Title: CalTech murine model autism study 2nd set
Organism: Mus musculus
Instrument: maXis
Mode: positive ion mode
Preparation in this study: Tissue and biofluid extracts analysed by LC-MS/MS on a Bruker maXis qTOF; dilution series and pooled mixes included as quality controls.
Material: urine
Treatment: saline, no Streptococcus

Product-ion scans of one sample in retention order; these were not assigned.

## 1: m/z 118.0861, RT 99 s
118.0842=999
101.0805=54
96.5661=205

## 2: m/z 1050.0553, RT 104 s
1047.9481=61
1020.0091=43
1005.9600=163
954.6205=43
944.9948=61
943.9968=39
922.0180=61
916.3943=53
910.9194=51
773.9901=57
765.6117=43
745.6548=47
722.7955=55
520.8618=39
457.6944=69
453.0563=37
426.9198=39
319.9349=57
130.1448=57
130.0546=110
129.0523=999
98.1134=61

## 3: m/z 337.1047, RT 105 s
337.1055=999
335.1214=153
334.9845=124
334.8972=148
319.2708=69
316.3879=124
313.2035=84
301.8653=124
289.1326=99
279.2293=54
270.1247=89
260.8609=109
258.9275=54
224.8597=54
203.0235=99
185.9507=104
177.0901=94

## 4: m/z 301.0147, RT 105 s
301.0155=135
291.9088=95
289.1050=52
276.2516=55
249.0266=49
240.9437=71
222.0567=80
221.0591=999
207.0279=92
186.0912=215
185.0803=151
179.0390=65
176.8719=89
159.1149=49
122.0700=58

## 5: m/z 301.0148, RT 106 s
299.2294=95
289.1731=84
283.2562=69
278.9062=102
272.9217=58
262.9690=58
258.9867=87
253.1136=73
245.2216=77
229.1131=47
225.0692=117
222.9274=91
222.0577=91
221.0577=999
220.9896=66
215.1293=171
207.0474=55
185.0833=230
163.0313=66
162.9706=73
160.0838=80
137.1320=106

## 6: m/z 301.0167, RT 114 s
301.0158=325
290.9678=115
278.9991=50
262.9283=63
253.9471=39
244.9089=41
234.8368=72
229.0189=50
225.0338=39
223.0529=256
221.0592=999
214.9614=56
204.0304=91
186.0893=331
185.0853=43
170.0707=37
169.0596=37
159.0833=54
132.9911=59
130.0614=50
117.9978=61
82.8801=50

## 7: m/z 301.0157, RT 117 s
301.0166=312
299.2615=47
299.1906=47
279.0390=63
277.0299=91
263.2367=56
257.9469=66
256.2216=49
224.0564=54
223.0584=375
222.0639=96
221.0581=999
221.0253=70
204.0266=138
198.9264=52
189.0106=47
186.0908=331
185.0901=54
185.0728=47
184.0737=68
116.9470=49
75.1033=82

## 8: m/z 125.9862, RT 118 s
120.9810=63
102.9671=66
99.0452=84
99.0016=66
98.0120=50
89.9383=50
84.9599=999

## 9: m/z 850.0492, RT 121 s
850.0479=449
810.0200=42
809.0012=111
808.0002=999
807.8451=77
741.0444=40
720.3519=41
705.9287=33
697.9810=32
695.9807=33
675.9862=101
583.9771=40
563.9493=42
543.9549=49
524.0106=36
410.9896=40
359.9432=44
357.9260=30
299.9279=30
245.9353=52
208.9170=32
155.0010=32

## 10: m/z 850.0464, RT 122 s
850.0483=602
810.0027=83
809.0251=103
808.0004=999
807.8929=36
675.9938=60
675.7840=42
578.8656=43
563.9689=53
543.9702=101
523.9476=66
496.6722=45
451.9481=36
415.7651=46
359.0258=46
354.0223=52
342.9517=39
319.9301=76
237.9400=42
188.0093=59
161.1173=36
115.0401=45

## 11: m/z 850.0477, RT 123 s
850.0475=545
808.9925=151
808.8085=26
808.0035=999
807.8727=62
739.8461=28
675.9764=85
675.9064=26
655.9794=33
655.2775=25
556.9390=31
543.9714=50
431.9425=43
409.9463=43
366.9454=26
328.9789=33
319.9254=43
317.9419=35
245.9403=37
212.9144=28
185.9523=36
175.9932=33

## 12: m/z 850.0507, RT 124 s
850.0521=290
809.0075=149
808.0013=999
807.8875=30
738.7862=23
696.0057=27
695.0076=31
676.9951=38
675.9864=45
642.9456=27
624.7415=26
543.9698=28
532.8165=23
500.9650=33
471.9693=23
391.9386=26
368.9727=27
328.9043=27
254.9726=24
233.0719=27
229.9130=27
173.9913=28

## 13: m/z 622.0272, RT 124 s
622.0255=999
578.1428=49
558.0172=62
540.0026=106
539.9658=47
393.9690=106
369.9820=55
354.9471=64
343.1908=47
336.9599=68
320.9129=55
289.9505=144
282.9623=57
272.9403=47
269.8608=66
245.9384=78
242.9328=68
238.0518=59
227.9245=64
157.0507=68
131.9546=70
115.0415=55

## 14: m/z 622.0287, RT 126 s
622.0275=999
577.8934=43
540.0022=137
532.8490=65
499.3292=56
490.2808=47
486.7577=108
478.9941=47
457.9764=40
447.0189=49
416.9591=49
393.9672=74
370.8566=47
337.1042=99
334.9308=47
314.9483=56
269.9944=49
247.9091=43
245.9370=47
243.9423=94
241.9442=74
182.9705=45

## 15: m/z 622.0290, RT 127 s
622.0307=999
606.1667=39
597.3237=42
540.0130=125
486.7943=44
477.9765=41
455.9854=46
451.8120=41
443.5200=41
411.9838=39
351.9612=58
336.9489=56
331.9625=60
283.9575=55
274.9312=81
265.9496=74
219.9828=42
217.0767=77
204.9720=48
203.9724=39
185.9595=55
180.9756=46

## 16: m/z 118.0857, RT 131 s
118.0870=999
115.5036=228

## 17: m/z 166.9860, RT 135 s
162.0077=99
148.9737=150
148.1190=72
143.9970=63
125.9849=176
102.9726=78
101.9970=66
84.9599=999
74.9507=51

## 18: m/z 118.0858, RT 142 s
118.0846=999
99.0441=165
90.9470=90

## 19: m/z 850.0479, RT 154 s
850.0415=200
831.9233=37
823.4384=47
810.0109=37
809.0066=286
808.0019=999
807.8831=50
806.9918=33
702.1470=43
675.9555=43
675.9255=47
656.0246=36
602.0633=36
563.9791=76
561.9037=47
543.9578=76
420.9907=34
357.9606=38
319.9377=48
298.9220=34
245.9348=62
175.9878=34

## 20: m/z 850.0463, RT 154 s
850.0453=507
821.3232=81
810.0131=54
809.0046=210
807.9992=999
695.9709=45
675.9869=191
655.9597=57
592.7846=53
563.9568=92
543.9604=53
451.9498=49
431.9474=75
428.4011=61
411.9391=62
388.9558=41
359.9518=69
299.9295=76
298.8781=45
295.9265=48
268.7654=43
237.9423=54

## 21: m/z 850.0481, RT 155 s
850.0504=623
813.0191=25
809.1462=31
808.9976=154
807.9978=999
807.9163=48
789.0449=25
675.9850=94
662.6910=35
644.9592=30
583.9673=39
563.9542=46
543.9689=37
523.9470=34
452.9466=28
451.9772=31
328.9707=25
319.9367=34
299.9235=39
267.9367=25
241.8654=30
171.0611=32

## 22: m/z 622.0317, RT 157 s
622.0310=999
569.2969=48
544.8870=85
540.0034=99
475.9830=46
437.2896=55
408.9796=60
393.9677=94
379.8953=78
372.9467=55
343.3676=48
311.2620=87
287.9385=106
285.9301=48
265.9404=51
245.9325=60
243.9421=44
233.0462=83
211.9324=64
207.9827=48
191.9536=55
80.9477=53

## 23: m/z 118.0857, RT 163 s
118.0856=999
114.9535=79

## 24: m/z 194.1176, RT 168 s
194.1159=999
171.0108=57
170.9651=166
170.9410=77
152.9452=57
146.0203=72
139.0107=80
136.0475=40
135.0480=215
134.0379=103
131.9453=69
128.9632=83
118.9371=46
116.9682=66
99.9838=31
84.9573=54

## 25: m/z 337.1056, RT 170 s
335.1751=451
304.0745=372
297.3087=333
275.2596=255
274.9469=353
261.2018=314
256.9665=392
243.1769=744
237.0103=999
203.9345=372
132.9885=392
90.9786=392

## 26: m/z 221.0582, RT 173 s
221.0582=999
216.8915=27
214.9236=47
214.8470=35
211.0106=66
199.9978=55
197.9982=55
190.9525=62
188.0946=55
186.0888=215
185.0783=69
184.0703=69
181.9023=51
180.9890=31
163.0232=42
149.9602=71
108.0687=151

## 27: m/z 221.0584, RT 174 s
221.0577=999
210.9874=29
209.1348=37
204.1932=66
193.0023=33
186.0880=271
185.0825=149
179.0868=39
153.9909=44
118.0887=33
97.9912=48

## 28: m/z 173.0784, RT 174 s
173.0767=999
168.0241=64
167.9537=55
162.0038=220
155.1041=87
150.9924=90
150.0123=133
149.9790=49
149.9377=58
149.0148=148
144.9856=43
144.0004=64
131.9185=110
125.9865=171
122.0151=46
84.9637=142

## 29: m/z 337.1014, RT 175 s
337.1063=999
315.3880=130
314.8743=130
314.0562=100
309.1447=115
307.1127=135
300.9615=90
300.0676=70
280.9382=125
277.2361=55
248.9146=256
221.1120=100
213.9424=105
203.0696=115
87.0434=166

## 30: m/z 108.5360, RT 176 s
105.0182=999
97.0033=642
96.0103=595
87.0045=785
86.0055=785
